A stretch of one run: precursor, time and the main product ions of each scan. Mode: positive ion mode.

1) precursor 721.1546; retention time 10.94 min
peak 123.041 2
peak 181.082 2
peak 193.081 1
peak 197.079 2
peak 209.077 1
peak 211.093 1
peak 329.156 2
peak 380.242 1
peak 387.196 1
peak 402.260 1
peak 409.268 1
peak 460.299 1
peak 718.713 1
peak 721.155 100

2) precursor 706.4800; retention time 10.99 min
peak 329.154 1
peak 380.243 1
peak 389.251 1
peak 409.265 2
peak 438.286 2
peak 438.787 1
peak 447.292 1
peak 467.307 1
peak 496.325 1
peak 505.332 1
peak 525.349 1
peak 621.416 1
peak 679.456 1
peak 706.479 100

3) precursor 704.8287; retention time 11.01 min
peak 197.077 46
peak 380.244 69
peak 389.249 73
peak 409.267 92
peak 438.287 95
peak 438.785 63
peak 447.291 88
peak 467.308 100
peak 467.809 56
peak 496.326 87
peak 505.335 60
peak 563.372 60
peak 621.416 66
peak 679.459 64

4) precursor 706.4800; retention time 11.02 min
peak 351.224 1
peak 380.246 1
peak 389.249 1
peak 409.264 1
peak 438.287 2
peak 447.289 2
peak 467.308 1
peak 496.328 1
peak 505.332 1
peak 525.347 1
peak 563.377 1
peak 621.414 1
peak 679.457 1
peak 706.480 100

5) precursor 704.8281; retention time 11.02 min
peak 123.041 47
peak 329.154 74
peak 380.245 64
peak 389.249 91
peak 409.267 100
peak 438.288 92
peak 447.291 93
peak 467.306 99
peak 467.809 49
peak 496.327 93
peak 505.335 56
peak 525.351 83
peak 621.415 74
peak 679.459 66

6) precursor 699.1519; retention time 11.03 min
peak 123.041 36
peak 137.057 39
peak 380.245 54
peak 389.248 42
peak 409.265 77
peak 409.768 40
peak 438.287 100
peak 447.292 59
peak 467.308 74
peak 496.326 69
peak 496.830 43
peak 525.349 59
peak 554.371 44
peak 679.456 34

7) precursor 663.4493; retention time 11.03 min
peak 123.042 38
peak 137.057 29
peak 197.079 23
peak 209.078 22
peak 255.118 26
peak 329.156 42
peak 439.202 39
peak 495.265 100
peak 496.267 27
peak 551.326 57
peak 552.332 26
peak 607.387 33
peak 661.335 18
peak 663.442 59

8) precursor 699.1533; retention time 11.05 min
peak 117.091 43
peak 123.042 47
peak 351.222 37
peak 380.245 76
peak 389.248 71
peak 409.266 100
peak 438.286 68
peak 438.790 51
peak 447.292 64
peak 467.309 86
peak 467.807 58
peak 496.329 79
peak 496.829 49
peak 505.335 56

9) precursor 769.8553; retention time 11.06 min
peak 123.041 1
peak 181.084 1
peak 195.099 1
peak 197.078 2
peak 209.079 1
peak 237.107 1
peak 251.125 1
peak 253.105 1
peak 255.119 1
peak 329.158 1
peak 467.303 1
peak 767.360 1
peak 767.420 1
peak 769.853 100

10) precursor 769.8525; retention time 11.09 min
peak 123.042 2
peak 137.057 2
peak 181.083 2
peak 193.084 1
peak 195.097 1
peak 197.078 1
peak 209.077 2
peak 211.095 1
peak 255.118 1
peak 369.187 1
peak 438.285 1
peak 446.286 1
peak 447.290 1
peak 769.854 100

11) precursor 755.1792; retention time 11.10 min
peak 123.042 2
peak 137.058 2
peak 181.083 2
peak 193.083 1
peak 197.079 2
peak 255.120 2
peak 271.113 1
peak 329.158 1
peak 385.184 1
peak 706.142 2
peak 706.482 4
peak 706.814 2
peak 707.150 1
peak 755.178 100

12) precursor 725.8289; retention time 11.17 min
peak 123.042 3
peak 137.057 2
peak 181.083 2
peak 195.100 1
peak 209.081 1
peak 211.094 2
peak 237.109 2
peak 409.267 2
peak 438.289 2
peak 467.307 2
peak 496.326 2
peak 685.433 9
peak 686.436 3
peak 725.828 100

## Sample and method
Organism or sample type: Mus musculus
Instrument: maXis
Preparation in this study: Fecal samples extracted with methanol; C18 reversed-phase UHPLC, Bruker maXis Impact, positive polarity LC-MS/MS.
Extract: methanol
Material: feces
Method: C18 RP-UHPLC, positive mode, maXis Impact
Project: SEED Mouse Fecal
MassIVE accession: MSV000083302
